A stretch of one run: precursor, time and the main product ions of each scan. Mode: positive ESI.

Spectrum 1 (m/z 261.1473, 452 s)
98.981; I=100

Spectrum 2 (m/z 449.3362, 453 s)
59.062; I=16
59.068; I=2
59.073; I=9
350.350; I=23
449.334; I=100

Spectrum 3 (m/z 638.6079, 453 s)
223.050; I=2
283.263; I=8
311.293; I=12
337.261; I=2
338.276; I=3
339.263; I=1
340.289; I=2
341.293; I=2
433.149; I=1
453.115; I=2
509.189; I=1
565.261; I=2
603.518; I=12
621.301; I=17
621.332; I=10
621.523; I=2
636.594; I=2
638.603; I=100

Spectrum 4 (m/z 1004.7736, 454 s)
165.089; I=3
429.373; I=100
946.649; I=1
987.770; I=2
1004.770; I=62

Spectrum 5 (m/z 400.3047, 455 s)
88.106; I=2
88.114; I=4
89.061; I=6
121.061; I=21
147.081; I=16
165.088; I=8
177.109; I=6
271.153; I=79
383.281; I=100
400.300; I=53

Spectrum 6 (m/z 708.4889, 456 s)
88.111; I=1
89.060; I=1
131.081; I=1
133.083; I=2
165.088; I=1
177.115; I=1
277.214; I=1
277.224; I=1
439.205; I=5
495.264; I=11
551.330; I=12
607.388; I=14
648.437; I=1
663.453; I=33
667.229; I=2
691.442; I=1
691.467; I=10
708.494; I=100

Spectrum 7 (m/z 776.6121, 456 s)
114.063; I=1
114.084; I=1
125.001; I=1
171.113; I=2
184.073; I=17
307.291; I=2
385.273; I=44
392.294; I=19
446.207; I=1
508.276; I=6
551.338; I=3
607.405; I=7
635.542; I=10
663.418; I=4
663.453; I=3
691.530; I=8
716.437; I=6
776.611; I=100

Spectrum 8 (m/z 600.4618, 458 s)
133.087; I=2
415.243; I=4
415.268; I=2
600.466; I=100

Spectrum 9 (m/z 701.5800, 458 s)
59.061; I=20
337.265; I=21
347.186; I=21
348.191; I=100
641.506; I=43
643.508; I=29
683.521; I=74

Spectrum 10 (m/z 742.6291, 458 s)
100.107; I=9
100.114; I=18
161.962; I=8
184.073; I=44
337.273; I=22
351.280; I=23
469.349; I=13
579.518; I=15
579.535; I=44
601.508; I=100
627.531; I=68
699.487; I=40

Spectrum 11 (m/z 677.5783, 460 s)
59.063; I=10
579.528; I=53
579.560; I=4
677.585; I=100

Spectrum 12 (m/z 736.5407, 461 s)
74.093; I=3
74.100; I=3
148.039; I=7
196.123; I=6
254.257; I=5
551.336; I=5
589.558; I=12
663.432; I=11
663.473; I=8
693.547; I=33
736.549; I=100

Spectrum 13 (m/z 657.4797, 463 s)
592.367; I=13
657.481; I=100

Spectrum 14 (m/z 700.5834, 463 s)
347.195; I=60
580.536; I=100
602.494; I=25
602.513; I=92
700.593; I=62

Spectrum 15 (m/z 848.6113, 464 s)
184.075; I=6
651.487; I=5
651.535; I=100
651.568; I=5
663.614; I=3
663.641; I=5
788.461; I=6
789.484; I=11
790.561; I=17
792.557; I=64

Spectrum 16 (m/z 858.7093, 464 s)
88.112; I=11
184.075; I=22
207.995; I=23
675.487; I=11
675.513; I=100
757.601; I=11
798.558; I=34
799.515; I=44
799.549; I=46
800.621; I=34

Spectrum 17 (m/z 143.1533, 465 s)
59.062; I=12
82.998; I=2
84.083; I=6
101.012; I=1
101.108; I=7
102.093; I=2
143.155; I=100

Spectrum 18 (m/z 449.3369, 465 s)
59.063; I=21
59.070; I=3
449.338; I=100

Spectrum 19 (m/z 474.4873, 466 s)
59.061; I=5
89.062; I=18
107.068; I=13
165.085; I=12
289.277; I=16
414.277; I=37
457.446; I=13
457.468; I=13
474.489; I=100

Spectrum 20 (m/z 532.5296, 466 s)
89.061; I=7
121.066; I=5
133.085; I=16
143.016; I=7
151.096; I=5
165.088; I=5
177.109; I=6
209.117; I=8
233.190; I=12
277.215; I=18
315.170; I=5
321.240; I=12
329.217; I=7
359.199; I=10
403.228; I=36
515.357; I=100
515.409; I=16
515.429; I=7

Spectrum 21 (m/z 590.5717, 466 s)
195.117; I=10
200.230; I=32
277.206; I=100
310.312; I=13
573.373; I=90

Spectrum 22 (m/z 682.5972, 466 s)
497.262; I=16
552.323; I=5
553.323; I=10
553.341; I=21
608.409; I=7
609.414; I=11
664.455; I=8
665.462; I=100
682.592; I=15
682.602; I=8

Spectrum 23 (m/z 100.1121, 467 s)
53.042; I=3
55.057; I=95
83.087; I=83
100.114; I=100

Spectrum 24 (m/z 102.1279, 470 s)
58.068; I=1
60.047; I=15
60.083; I=22
74.098; I=2
102.130; I=100

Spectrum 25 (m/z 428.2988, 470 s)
88.114; I=4
100.117; I=17
102.129; I=55
121.061; I=28
271.161; I=14
428.296; I=100

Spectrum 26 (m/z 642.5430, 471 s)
131.082; I=1
142.086; I=1
171.124; I=1
240.271; I=9
385.276; I=100
625.520; I=6
642.534; I=98

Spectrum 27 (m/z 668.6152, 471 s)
55.060; I=1
83.085; I=3
100.113; I=29
295.195; I=4
296.196; I=3
385.278; I=7
608.453; I=4
668.620; I=100

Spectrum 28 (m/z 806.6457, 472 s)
125.001; I=1
184.072; I=13
387.287; I=4
420.321; I=2
623.486; I=1
665.567; I=1
743.470; I=1
806.639; I=100

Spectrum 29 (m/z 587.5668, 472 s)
95.088; I=1
239.232; I=1
240.245; I=2
257.250; I=1
313.274; I=47
314.275; I=64
342.303; I=3
551.502; I=1
551.513; I=1
552.505; I=100
570.516; I=7

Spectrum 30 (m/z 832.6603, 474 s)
184.071; I=5
185.075; I=1
649.484; I=1
649.517; I=15
772.489; I=3
773.497; I=11
815.693; I=5
832.658; I=100

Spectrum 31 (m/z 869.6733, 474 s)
59.063; I=3
59.068; I=3
782.577; I=16
784.571; I=8
811.620; I=3
869.682; I=100

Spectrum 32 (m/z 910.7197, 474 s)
100.113; I=11
335.214; I=1
812.618; I=3
828.525; I=10
828.582; I=2
910.720; I=100

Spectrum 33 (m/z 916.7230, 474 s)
429.380; I=100
821.445; I=9
821.475; I=26
851.512; I=31

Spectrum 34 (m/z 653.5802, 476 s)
59.062; I=18
568.336; I=5
635.607; I=1
653.583; I=100

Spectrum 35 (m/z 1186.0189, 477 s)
591.413; I=1
591.489; I=30
617.511; I=100
617.573; I=2
1186.016; I=26

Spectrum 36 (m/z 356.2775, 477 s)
121.062; I=8
133.085; I=7
209.110; I=22
227.127; I=100
339.250; I=43

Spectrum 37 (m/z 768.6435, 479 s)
100.113; I=8
184.072; I=4
341.303; I=15
579.527; I=7
627.531; I=100
653.535; I=9
653.574; I=3
768.635; I=22

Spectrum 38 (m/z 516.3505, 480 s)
359.212; I=15
404.234; I=4
516.355; I=100

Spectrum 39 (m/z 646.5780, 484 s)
133.087; I=3
250.250; I=3
262.253; I=30
264.264; I=21
280.257; I=5
282.281; I=4
313.255; I=5
341.313; I=3
342.302; I=3
387.291; I=7
389.299; I=5
598.598; I=3
610.590; I=15
611.544; I=3
628.601; I=100
629.549; I=17
629.571; I=5
644.462; I=2

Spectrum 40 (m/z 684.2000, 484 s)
73.049; I=1
147.064; I=2
207.028; I=2
221.085; I=5
267.000; I=3
281.054; I=3
295.110; I=2
341.017; I=20
355.068; I=11
400.979; I=3
429.090; I=26
445.124; I=1
475.003; I=1
563.072; I=1
651.133; I=1
667.160; I=1
681.999; I=1
684.201; I=100

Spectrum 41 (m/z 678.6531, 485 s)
59.063; I=5
88.116; I=3
95.088; I=4
132.137; I=3
173.135; I=5
177.107; I=10
197.083; I=3
237.112; I=4
379.287; I=29
381.297; I=8
407.308; I=5
440.409; I=3
580.536; I=100
601.511; I=13
661.444; I=31
661.510; I=45
678.654; I=88

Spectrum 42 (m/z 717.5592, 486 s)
59.060; I=1
59.064; I=7
184.076; I=25
717.552; I=100

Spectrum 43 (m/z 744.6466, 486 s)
184.070; I=23
219.172; I=7
356.975; I=2
603.528; I=100
709.510; I=12
744.649; I=24

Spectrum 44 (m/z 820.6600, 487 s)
131.075; I=1
184.075; I=1
385.268; I=1
429.240; I=3
761.457; I=2
812.046; I=1
818.056; I=1
820.661; I=100

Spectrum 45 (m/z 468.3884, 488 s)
89.060; I=1
222.809; I=5
222.920; I=7
227.198; I=14
249.841; I=4
250.089; I=2
283.174; I=36
451.361; I=5
468.384; I=100

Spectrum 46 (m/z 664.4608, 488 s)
165.095; I=1
177.110; I=3
233.190; I=2
277.206; I=1
277.223; I=2
321.239; I=1
337.273; I=6
339.292; I=2
365.308; I=2
367.321; I=9
496.259; I=2
535.307; I=2
559.384; I=2
608.399; I=2
629.548; I=16
647.440; I=18
647.554; I=7
664.466; I=100

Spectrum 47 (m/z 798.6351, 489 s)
149.024; I=18
167.032; I=6
183.068; I=3
184.076; I=4
261.147; I=2
279.160; I=5
391.282; I=100
407.240; I=2
497.380; I=2
527.232; I=2
618.620; I=3
738.427; I=3
739.459; I=5
755.464; I=3
755.490; I=5
755.527; I=5
781.521; I=8
781.607; I=5

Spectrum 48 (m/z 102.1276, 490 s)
58.069; I=2
59.899; I=1
60.047; I=25
60.084; I=21
74.097; I=1
102.130; I=100

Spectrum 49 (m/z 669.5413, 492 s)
279.103; I=1
669.543; I=100

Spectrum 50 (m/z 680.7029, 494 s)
88.115; I=3
439.203; I=2
495.268; I=18
551.319; I=21
551.346; I=5
607.392; I=34
663.450; I=100
663.491; I=1
663.605; I=2
680.708; I=6

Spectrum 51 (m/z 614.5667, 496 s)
95.081; I=1
100.111; I=4
239.243; I=1
293.287; I=1
313.273; I=41
313.298; I=2
327.293; I=8
341.269; I=1
341.303; I=46
515.356; I=1
563.342; I=3
579.359; I=2
579.398; I=1
579.537; I=100
597.547; I=8
614.571; I=48

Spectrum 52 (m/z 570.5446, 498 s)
100.110; I=24
175.094; I=4
240.270; I=12
313.275; I=100
570.542; I=25

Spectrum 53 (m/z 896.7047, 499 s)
88.112; I=4
184.073; I=6
277.222; I=4
603.531; I=10
655.603; I=5
655.617; I=14
779.597; I=20
809.586; I=23
836.498; I=12
836.639; I=4
837.701; I=16
838.528; I=6
838.651; I=11
838.690; I=50
838.715; I=4
879.657; I=8
879.684; I=6
896.703; I=100

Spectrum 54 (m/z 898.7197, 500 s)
88.075; I=1
88.113; I=7
277.224; I=1
278.215; I=1
301.130; I=1
429.364; I=1
651.543; I=8
778.608; I=2
779.586; I=3
779.613; I=2
811.607; I=13
837.672; I=3
838.688; I=24
840.675; I=2
881.687; I=2
890.113; I=1
898.716; I=100

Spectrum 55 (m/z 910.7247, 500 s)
83.087; I=1
100.115; I=3
102.132; I=1
184.071; I=1
335.212; I=1
432.339; I=1
432.355; I=1
492.370; I=13
552.386; I=2
637.344; I=1
652.540; I=2
828.531; I=1
850.548; I=3
850.614; I=1
850.652; I=8
852.690; I=7
893.688; I=6
910.719; I=100

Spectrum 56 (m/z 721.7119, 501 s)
59.065; I=6
88.109; I=9
88.115; I=7
184.073; I=5
262.253; I=12
264.267; I=59
321.207; I=3
405.271; I=4
451.220; I=52
579.528; I=17
580.534; I=100
604.578; I=4
604.601; I=32
620.525; I=14
661.492; I=23
721.711; I=100

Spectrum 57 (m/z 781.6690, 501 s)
59.063; I=15
146.983; I=14
184.072; I=30
597.487; I=8
598.486; I=11
598.515; I=4
620.523; I=4
621.397; I=6
721.467; I=6
721.499; I=17
721.528; I=2
722.459; I=6
722.485; I=8
722.502; I=2
743.453; I=2
781.663; I=100

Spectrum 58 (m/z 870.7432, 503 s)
59.062; I=20
88.112; I=4
184.073; I=29
185.077; I=6
685.609; I=25
782.544; I=10
783.557; I=59
783.599; I=20
785.567; I=5
792.553; I=5
793.471; I=5
810.587; I=5
837.654; I=8
853.657; I=3
867.923; I=3
870.749; I=100

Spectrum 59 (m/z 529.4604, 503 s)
147.042; I=12
165.055; I=11
219.172; I=2
221.115; I=14
259.170; I=16
259.187; I=2
529.455; I=100

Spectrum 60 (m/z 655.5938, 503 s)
59.061; I=48
311.241; I=100
381.282; I=89
384.327; I=22

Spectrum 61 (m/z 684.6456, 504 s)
88.078; I=5
88.114; I=24
282.284; I=6
294.135; I=7
300.286; I=2
341.025; I=7
580.542; I=6
648.627; I=13
666.613; I=10
666.637; I=69
684.655; I=100

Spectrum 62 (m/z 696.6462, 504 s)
100.113; I=18
296.193; I=1
323.230; I=3
324.230; I=3
511.247; I=4
579.531; I=8
580.541; I=4
581.540; I=100
623.371; I=2
636.464; I=1
636.497; I=5
679.424; I=10
679.521; I=3
696.647; I=62

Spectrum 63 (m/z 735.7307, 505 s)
88.113; I=23
184.074; I=5
185.074; I=1
264.265; I=4
282.279; I=1
612.601; I=1
630.617; I=20
648.620; I=9
675.487; I=1
675.522; I=1
682.455; I=1
733.368; I=1
735.731; I=100

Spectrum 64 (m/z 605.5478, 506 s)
121.101; I=1
215.147; I=1
223.052; I=3
241.057; I=1
264.267; I=4
265.269; I=6
271.209; I=3
277.135; I=1
279.115; I=6
282.288; I=1
305.039; I=1
335.170; I=1
335.181; I=4
437.124; I=2
549.262; I=3
587.582; I=2
587.618; I=2
605.549; I=100

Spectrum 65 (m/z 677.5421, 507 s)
548.358; I=1
579.535; I=31
579.567; I=1
677.542; I=100

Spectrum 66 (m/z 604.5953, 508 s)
88.114; I=11
133.085; I=4
165.088; I=11
214.154; I=2
247.241; I=3
250.248; I=8
250.255; I=8
264.266; I=100
282.272; I=13
569.307; I=4
602.494; I=12

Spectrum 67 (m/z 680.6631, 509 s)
245.229; I=1
263.233; I=2
381.299; I=3
383.316; I=17
407.318; I=14
439.208; I=7
495.264; I=23
512.235; I=2
519.450; I=1
551.325; I=35
575.501; I=18
575.546; I=3
582.546; I=2
607.390; I=39
662.656; I=2
663.450; I=100
663.567; I=1
680.659; I=11

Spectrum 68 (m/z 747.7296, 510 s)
100.112; I=3
184.073; I=21
185.080; I=3
262.258; I=8
264.267; I=10
282.275; I=4
321.200; I=5
347.176; I=5
459.301; I=11
606.558; I=8
612.602; I=7
630.613; I=100
648.630; I=39
649.512; I=3
687.512; I=5
687.543; I=2
739.051; I=2
747.728; I=29

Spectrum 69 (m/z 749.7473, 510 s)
102.130; I=36
184.073; I=53
265.269; I=12
266.282; I=12
364.276; I=23
365.263; I=30
385.271; I=100
386.255; I=12
386.283; I=28
509.273; I=24
608.525; I=13
608.572; I=13
631.612; I=9
632.627; I=15
632.642; I=13
634.579; I=50
649.635; I=32
650.631; I=9

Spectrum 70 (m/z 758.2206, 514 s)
147.065; I=2
184.073; I=1
207.033; I=2
221.084; I=3
267.001; I=1
281.050; I=15
295.103; I=1
326.966; I=2
341.019; I=7
355.068; I=5
415.037; I=5
429.090; I=8
475.005; I=1
503.107; I=12
758.219; I=100

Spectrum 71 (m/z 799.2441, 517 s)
59.061; I=7
149.021; I=11
161.135; I=2
162.956; I=1
167.034; I=1
184.075; I=3
311.222; I=3
391.285; I=32
392.281; I=11
413.299; I=6
525.428; I=3
636.595; I=4
649.615; I=12
680.379; I=1
790.030; I=1
799.243; I=100

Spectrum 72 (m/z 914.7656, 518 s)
88.113; I=5
197.081; I=1
646.472; I=1
646.497; I=1
651.536; I=2
732.566; I=1
770.478; I=1
782.567; I=1
827.622; I=1
829.560; I=4
832.586; I=1
854.540; I=1
854.603; I=1
879.739; I=1
884.633; I=1
897.595; I=1
911.853; I=1
914.766; I=100

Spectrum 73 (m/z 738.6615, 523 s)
100.114; I=89
102.127; I=7
262.180; I=12
293.217; I=12
330.237; I=20
398.304; I=29
410.319; I=11
433.285; I=25
445.360; I=8
466.355; I=12
478.365; I=28
579.529; I=7
580.529; I=100
623.502; I=42
623.520; I=9
703.562; I=10
720.542; I=15
721.503; I=19

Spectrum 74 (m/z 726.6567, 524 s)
88.113; I=17
100.108; I=2
235.095; I=1
336.147; I=3
336.187; I=1
413.268; I=1
414.266; I=6
563.576; I=1
593.538; I=1
607.564; I=1
665.459; I=2
668.421; I=2
690.674; I=1
708.412; I=2
708.690; I=1
709.644; I=1
726.664; I=100

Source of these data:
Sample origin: Rattus norvegicus
Strain: high capacity runner (HCR)
Material: isolated skeletal muscle mitochondria (gastrocnemius)
Treatment: rest (no exercise)
Method: positive mode
Project: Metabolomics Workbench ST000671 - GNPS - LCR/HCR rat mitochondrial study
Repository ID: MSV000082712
